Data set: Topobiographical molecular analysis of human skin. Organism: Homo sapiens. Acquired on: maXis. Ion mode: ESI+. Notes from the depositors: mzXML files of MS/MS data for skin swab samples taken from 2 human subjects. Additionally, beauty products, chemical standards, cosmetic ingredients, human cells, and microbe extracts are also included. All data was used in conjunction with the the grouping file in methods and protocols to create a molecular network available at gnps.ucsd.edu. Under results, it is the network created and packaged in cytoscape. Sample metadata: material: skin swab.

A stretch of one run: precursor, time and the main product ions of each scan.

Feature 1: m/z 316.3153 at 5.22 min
mz_array = np.array([100.0778, 105.0318, 106.0856, 118.0839, 149.0592, 152.0708, 163.0700, 171.0951, 199.0553, 241.0950, 250.1273, 252.7723, 308.2142, 316.3199])
intensity_array = np.array([29, 215, 42, 28, 419, 35, 46, 29, 29, 33, 29, 32, 33, 1000])

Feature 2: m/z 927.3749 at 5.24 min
mz_array = np.array([131.0847, 143.0684, 145.1016, 171.1169, 221.1305, 247.1487, 305.1866, 369.1836, 447.2185, 627.2820, 628.2742, 923.0196, 924.4438, 927.3820])
intensity_array = np.array([119, 58, 63, 72, 81, 93, 107, 58, 61, 116, 88, 79, 91, 1000])

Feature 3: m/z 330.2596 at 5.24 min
mz_array = np.array([105.0307, 139.1075, 143.0612, 149.0583, 150.0617, 155.1059, 159.1186, 193.1253, 211.1331, 241.1916, 249.2176, 277.2117, 278.2194, 295.2255])
intensity_array = np.array([469, 156, 104, 1000, 125, 165, 168, 168, 110, 116, 139, 241, 119, 165])

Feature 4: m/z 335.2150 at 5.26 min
mz_array = np.array([98.0359, 106.0372, 111.1125, 135.1181, 149.0587, 150.0612, 160.9924, 181.0479, 195.1007, 203.1436, 279.2237, 280.2285, 333.2065, 335.2180])
intensity_array = np.array([131, 142, 126, 120, 579, 606, 126, 120, 164, 175, 235, 208, 126, 1000])

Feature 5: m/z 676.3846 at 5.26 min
mz_array = np.array([105.0330, 107.0869, 149.0574, 163.0724, 227.1255, 301.1663, 335.2210, 337.1035, 343.1585, 361.1870, 365.1348, 366.1361, 453.2475, 674.3766])
intensity_array = np.array([118, 92, 90, 174, 151, 102, 110, 552, 148, 113, 1000, 212, 215, 133])

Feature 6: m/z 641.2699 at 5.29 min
mz_array = np.array([109.0661, 119.0824, 128.0578, 129.0670, 145.1027, 157.1001, 158.1047, 199.1454, 203.1390, 260.1718, 335.2232, 337.1064, 639.3261, 641.2782])
intensity_array = np.array([88, 128, 81, 121, 81, 92, 85, 116, 88, 92, 81, 88, 92, 1000])

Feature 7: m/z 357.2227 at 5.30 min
mz_array = np.array([105.0327, 106.0353, 119.0864, 149.0922, 163.0747, 207.1376, 214.9743, 221.1119, 227.1459, 241.1384, 290.1013, 306.2595, 355.2781, 357.2258])
intensity_array = np.array([395, 72, 72, 72, 1000, 103, 78, 72, 81, 72, 75, 88, 78, 238])

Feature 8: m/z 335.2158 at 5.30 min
mz_array = np.array([127.0855, 145.1015, 147.1178, 149.0585, 150.0614, 163.1132, 197.1609, 256.1469, 257.9797, 301.1592, 323.1590, 333.1625, 333.1987, 335.2184])
intensity_array = np.array([39, 45, 48, 112, 130, 57, 43, 48, 43, 45, 43, 70, 106, 1000])

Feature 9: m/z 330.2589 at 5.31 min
mz_array = np.array([93.0670, 105.0327, 109.1034, 123.1163, 149.0588, 150.0612, 179.1389, 184.0886, 259.1998, 277.2158, 278.2203, 295.2239, 296.2308, 312.2519])
intensity_array = np.array([80, 173, 95, 80, 1000, 89, 74, 65, 74, 258, 91, 80, 97, 100])

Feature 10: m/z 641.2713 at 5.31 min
mz_array = np.array([105.0712, 119.0854, 129.0676, 143.0840, 157.0997, 163.1132, 181.0986, 199.1433, 331.1885, 335.2251, 365.1331, 608.3394, 639.3795, 641.2750])
intensity_array = np.array([128, 105, 226, 182, 115, 206, 128, 149, 108, 125, 226, 108, 223, 1000])

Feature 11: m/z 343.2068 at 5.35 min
mz_array = np.array([105.0328, 109.1006, 155.1064, 163.0741, 164.0777, 173.1140, 189.1131, 289.1796, 307.1911, 307.2449, 315.1007, 325.2006, 326.2094, 343.2022])
intensity_array = np.array([414, 89, 61, 1000, 114, 51, 71, 69, 118, 59, 49, 213, 71, 79])

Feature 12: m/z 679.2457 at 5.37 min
mz_array = np.array([93.0669, 105.0314, 149.0569, 163.0725, 164.0769, 184.0993, 315.1167, 337.1017, 338.1064, 364.2012, 365.1336, 366.1357, 367.1522, 450.1902])
intensity_array = np.array([59, 64, 47, 145, 92, 67, 75, 333, 110, 48, 1000, 183, 65, 53])

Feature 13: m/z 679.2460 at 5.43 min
mz_array = np.array([125.0051, 149.0546, 164.0744, 337.1020, 338.1050, 365.1350, 366.1368, 367.1347, 385.2378, 421.1949, 439.3185, 647.3762, 666.0639, 677.3416])
intensity_array = np.array([28, 47, 34, 514, 167, 1000, 235, 52, 29, 29, 31, 35, 35, 33])

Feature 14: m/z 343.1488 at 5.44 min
mz_array = np.array([105.0326, 106.0361, 125.0941, 143.1087, 149.0617, 163.0739, 164.0777, 179.1480, 189.0417, 189.1046, 247.1304, 268.0846, 300.1457, 312.1815])
intensity_array = np.array([362, 85, 48, 56, 46, 1000, 164, 48, 48, 46, 50, 48, 48, 50])

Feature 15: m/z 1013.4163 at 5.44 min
mz_array = np.array([131.0868, 169.1031, 177.0963, 194.1076, 251.1444, 273.1615, 331.2066, 391.2339, 533.2451, 593.2775, 713.3135, 833.3542, 1009.4759, 1013.4178])
intensity_array = np.array([108, 114, 143, 111, 117, 128, 105, 122, 105, 157, 204, 105, 108, 1000])

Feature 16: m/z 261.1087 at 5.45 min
mz_array = np.array([99.0819, 118.0667, 121.0492, 125.0941, 139.0705, 143.1022, 147.0792, 151.1138, 166.1257, 169.1193, 191.0672, 213.1852, 220.2060, 261.1107])
intensity_array = np.array([138, 63, 72, 101, 92, 135, 72, 66, 63, 63, 69, 66, 69, 1000])

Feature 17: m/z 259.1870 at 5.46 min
mz_array = np.array([97.1011, 103.0714, 105.0344, 125.0939, 135.1088, 168.0275, 171.1006, 172.1025, 189.1066, 203.1804, 225.1805, 226.1881, 237.0804, 243.2101])
intensity_array = np.array([354, 431, 369, 584, 354, 354, 1000, 369, 723, 385, 738, 369, 385, 523])

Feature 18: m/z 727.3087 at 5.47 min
mz_array = np.array([78.0725, 107.0820, 155.0827, 183.1134, 225.1599, 265.1364, 273.1442, 319.2042, 337.0948, 411.2299, 647.3243, 689.3804, 693.4291, 727.3130])
intensity_array = np.array([73, 78, 100, 97, 145, 83, 73, 78, 95, 78, 107, 75, 85, 1000])

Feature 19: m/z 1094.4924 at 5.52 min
mz_array = np.array([117.0707, 145.1005, 167.0789, 184.1290, 207.1157, 247.1460, 300.1807, 357.2160, 375.2280, 477.2677, 679.3243, 799.3506, 979.4072, 1094.4988])
intensity_array = np.array([256, 186, 223, 167, 214, 409, 172, 237, 172, 251, 298, 209, 237, 1000])

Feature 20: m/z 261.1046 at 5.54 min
mz_array = np.array([147.1178, 151.1089, 153.1270, 153.9818, 161.1311, 184.0805, 187.1467, 189.1183, 195.1367, 207.1414, 225.1474, 227.1593, 259.1226, 261.1077])
intensity_array = np.array([66, 66, 84, 69, 64, 64, 64, 61, 81, 64, 64, 107, 75, 1000])

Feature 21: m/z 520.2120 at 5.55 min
mz_array = np.array([105.0332, 107.0841, 149.0592, 150.0616, 163.0717, 184.0718, 193.0847, 247.1463, 293.0996, 298.1789, 360.2681, 377.2762, 439.3190, 503.1915])
intensity_array = np.array([273, 65, 1000, 131, 135, 165, 182, 57, 320, 55, 73, 53, 65, 57])

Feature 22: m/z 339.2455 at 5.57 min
mz_array = np.array([105.0305, 119.0913, 127.0699, 131.0494, 155.1015, 163.0718, 175.0973, 225.1935, 228.1358, 235.1436, 291.2233, 337.1024, 337.2306, 339.2470])
intensity_array = np.array([70, 40, 45, 40, 44, 57, 42, 44, 42, 42, 44, 1000, 152, 930])

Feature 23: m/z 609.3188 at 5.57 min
mz_array = np.array([143.1074, 263.1080, 267.1527, 298.1686, 337.1042, 339.2455, 353.6762, 354.1849, 365.1285, 366.1413, 431.4784, 557.3538, 607.3445, 609.3245])
intensity_array = np.array([155, 104, 131, 104, 116, 120, 124, 116, 112, 135, 104, 131, 243, 1000])

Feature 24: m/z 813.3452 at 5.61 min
mz_array = np.array([91.0535, 121.0974, 129.0678, 131.0831, 168.0886, 209.1321, 223.1455, 227.1265, 267.0993, 553.3713, 573.2658, 777.3648, 810.4334, 813.3507])
intensity_array = np.array([74, 66, 132, 80, 78, 78, 68, 70, 84, 74, 70, 68, 76, 1000])

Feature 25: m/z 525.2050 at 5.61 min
mz_array = np.array([121.0602, 138.9862, 193.1195, 217.0900, 230.1341, 303.1811, 312.1642, 409.2202, 453.3346, 467.2352, 472.3549, 511.3843, 523.3607, 525.2081])
intensity_array = np.array([45, 45, 53, 47, 51, 55, 57, 49, 51, 47, 57, 55, 59, 1000])

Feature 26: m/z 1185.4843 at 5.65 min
mz_array = np.array([261.1589, 283.1465, 564.3220, 765.3521, 825.3716, 885.3934, 945.4061, 1005.4339, 1006.4391, 1065.4440, 1066.4542, 1181.5360, 1182.5548, 1185.4911])
intensity_array = np.array([132, 120, 110, 103, 182, 160, 191, 144, 98, 385, 175, 134, 105, 1000])

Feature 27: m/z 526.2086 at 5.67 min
mz_array = np.array([133.1058, 145.0202, 151.1168, 155.1387, 261.1060, 351.2165, 365.1358, 455.3494, 457.3626, 473.3650, 475.3765, 489.3484, 507.3336, 526.2131])
intensity_array = np.array([266, 203, 242, 234, 226, 211, 258, 234, 390, 359, 422, 242, 414, 1000])

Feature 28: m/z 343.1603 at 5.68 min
mz_array = np.array([93.0712, 95.0830, 105.0322, 105.0711, 106.0372, 111.1186, 119.0487, 149.0579, 149.1308, 163.0741, 164.0772, 177.0900, 267.1282, 341.2134])
intensity_array = np.array([59, 61, 553, 96, 57, 59, 196, 166, 54, 1000, 126, 76, 57, 61])

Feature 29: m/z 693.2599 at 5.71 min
mz_array = np.array([137.0950, 159.0782, 163.0758, 227.1321, 227.1789, 337.1040, 351.1173, 352.1177, 365.1357, 366.1369, 503.3302, 605.4050, 690.3140, 691.4108])
intensity_array = np.array([81, 84, 124, 84, 81, 146, 1000, 146, 879, 118, 111, 118, 102, 111])

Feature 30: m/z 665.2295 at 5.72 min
mz_array = np.array([122.0838, 163.1132, 202.1302, 227.1218, 229.1307, 237.0741, 337.1039, 337.2479, 338.1041, 339.1072, 351.1185, 352.1196, 365.1288, 663.4064])
intensity_array = np.array([60, 53, 53, 94, 53, 60, 666, 55, 166, 62, 1000, 187, 74, 57])
